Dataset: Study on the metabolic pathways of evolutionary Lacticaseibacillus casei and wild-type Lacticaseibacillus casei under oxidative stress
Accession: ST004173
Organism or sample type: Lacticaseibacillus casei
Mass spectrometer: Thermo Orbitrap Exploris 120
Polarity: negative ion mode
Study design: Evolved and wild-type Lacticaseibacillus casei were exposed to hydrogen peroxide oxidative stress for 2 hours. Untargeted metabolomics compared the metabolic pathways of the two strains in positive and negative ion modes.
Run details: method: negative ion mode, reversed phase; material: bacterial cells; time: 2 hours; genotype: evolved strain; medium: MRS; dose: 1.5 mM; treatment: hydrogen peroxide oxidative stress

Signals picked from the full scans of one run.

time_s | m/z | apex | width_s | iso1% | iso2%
144 | 351.1440 | 4.1e5 | 4 | 18 | -
145 | 354.1307 | 6.9e5 | 7 | - | -
145 | 525.2320 | 5.1e5 | 6 | 23 | -
145 | 131.0351 | 1.1e6 | 8 | - | -
145 | 231.1352 | 6.1e5 | 4 | - | -
145 | 217.1195 | 1.4e6 | 3 | 11 | -
145 | 330.1673 | 1.2e6 | 4 | 14 | -
146 | 332.1829 | 1.1e6 | 4 | 17 | -
146 | 287.0338 | 3.8e5 | 4 | - | -
146 | 121.0295 | 5.2e5 | 4 | - | -
147 | 156.0667 | 1.1e6 | 5 | 7 | -
147 | 293.1145 | 2.4e6 | 4 | 19 | -
147 | 117.0194 | 8.6e5 | 3 | - | -
147 | 121.0295 | 4.8e5 | 2 | - | -
148 | 96.9601 | 1.8e6 | 2 | - | -
148 | 443.2263 | 9.5e5 | 4 | - | -
149 | 314.1360 | 1.1e6 | 5 | 15 | -
149 | 349.1619 | 5.4e5 | 5 | 17 | -
149 | 272.1618 | 7.0e5 | 4 | 11 | -
150 | 318.1673 | 1.5e6 | 4 | 14 | -
150 | 88.0040 | 7.4e5 | 22 | - | -
150 | 403.1837 | 4.1e5 | 6 | - | -
150 | 429.2105 | 7.1e5 | 5 | 18 | -
150 | 96.9601 | 1.8e6 | 3 | - | -
150 | 117.0194 | 9.8e5 | 3 | - | -
150 | 301.1520 | 6.4e5 | 5 | 15 | -
150 | 122.0248 | 4.6e5 | 90 | - | -
151 | 391.0858 | 4.5e5 | 10 | - | -
151 | 309.1095 | 1.5e6 | 4 | 15 | -
151 | 244.1305 | 7.3e5 | 5 | 10 | -
151 | 121.0296 | 4.9e5 | 4 | 10 | -
151 | 72.9931 | 8.1e5 | 6 | - | -
151 | 390.0821 | 3.0e6 | 10 | - | -
151 | 343.1708 | 7.4e5 | 5 | 16 | -
153 | 316.1516 | 1.7e6 | 5 | 14 | -
153 | 359.1572 | 3.9e5 | 4 | - | -
153 | 162.8392 | 3.2e6 | 36 | - | -
153 | 325.0131 | 4.4e5 | 5 | 15 | -
154 | 291.0989 | 1.4e6 | 5 | - | -
154 | 316.1880 | 4.1e5 | 4 | 16 | -
154 | 164.8363 | 1.1e6 | 35 | - | -
154 | 385.9298 | 4.7e5 | 4 | 12 | 88
154 | 197.8081 | 2.7e6 | 15 | 3 | -
154 | 195.8110 | 2.1e6 | 15 | - | -
154 | 245.1145 | 2.0e6 | 4 | 11 | -
154 | 259.1301 | 1.1e6 | 3 | 11 | -
154 | 227.1037 | 3.8e5 | 3 | 14 | -
154 | 91.0037 | 1.4e6 | 12 | 3 | -
154 | 100.0040 | 5.1e5 | 26 | - | -
155 | 121.0296 | 5.1e5 | 5 | - | -
156 | 117.0194 | 1.0e6 | 2 | 6 | -
156 | 112.9857 | 8.7e5 | 12 | - | -
156 | 199.8051 | 1.3e6 | 15 | - | -
156 | 117.0194 | 9.0e5 | 1 | 7 | -
157 | 355.1623 | 7.2e5 | 5 | 17 | -
157 | 302.1723 | 4.3e5 | 4 | 14 | -
158 | 351.1411 | 5.6e5 | 5 | 16 | -
158 | 213.8894 | 3.9e5 | 29 | - | -
158 | 96.9601 | 1.6e6 | 4 | - | -
158 | 398.2047 | 1.4e6 | 8 | 19 | -
158 | 235.9263 | 1.2e6 | 54 | - | -
158 | 117.0194 | 8.6e5 | 2 | - | -
158 | 72.9931 | 6.8e5 | 4 | - | -
158 | 385.2093 | 3.9e5 | 8 | - | -
159 | 119.0350 | 5.8e5 | 1 | - | -
159 | 611.2800 | 9.0e5 | 8 | 31 | 8
161 | 96.9601 | 1.6e6 | 4 | - | -
161 | 91.0037 | 1.3e6 | 3 | 3 | -
161 | 360.1776 | 1.2e6 | 3 | 17 | -
161 | 431.1785 | 6.8e5 | 4 | 20 | -
161 | 344.1827 | 6.7e5 | 5 | 13 | -
161 | 598.2846 | 5.0e5 | 3 | 27 | -
161 | 288.1566 | 3.0e6 | 4 | 15 | -
162 | 642.2931 | 5.5e5 | 5 | 35 | 11
162 | 410.1682 | 1.4e6 | 5 | 23 | -
162 | 117.0194 | 9.8e5 | 7 | - | -
163 | 71.0138 | 5.0e5 | 119 | - | -
163 | 96.9601 | 1.3e6 | 11 | - | -
163 | 274.1410 | 8.6e5 | 3 | 13 | -
163 | 554.2583 | 5.2e5 | 4 | 31 | -
164 | 302.1359 | 1.2e6 | 3 | 15 | -
164 | 112.9857 | 7.2e5 | 6 | - | -
164 | 88.0040 | 6.8e5 | 84 | - | -
165 | 72.9931 | 7.6e5 | 13 | - | -
165 | 430.1942 | 7.1e5 | 3 | - | -
165 | 641.2543 | 4.2e5 | 5 | 30 | -
165 | 526.2633 | 7.4e5 | 4 | 25 | -
165 | 270.1461 | 5.9e5 | 3 | 13 | -
165 | 382.1620 | 4.3e5 | 3 | - | -
165 | 353.1467 | 2.7e6 | 3 | 17 | 2
165 | 201.1246 | 1.0e6 | 3 | 11 | -
166 | 316.1517 | 1.1e6 | 3 | 14 | -
166 | 673.3168 | 1.1e6 | 2 | 32 | 9
166 | 735.7866 | 3.8e5 | 4 | 68 | -
166 | 834.4237 | 1.7e6 | 3 | 38 | 13
166 | 117.0194 | 1.0e6 | 2 | - | -
166 | 341.1467 | 6.4e5 | 3 | - | -
166 | 878.3493 | 3.1e6 | 3 | 91 | -
166 | 279.1352 | 9.2e5 | 3 | 18 | -
166 | 632.7647 | 8.2e5 | 2 | 66 | -
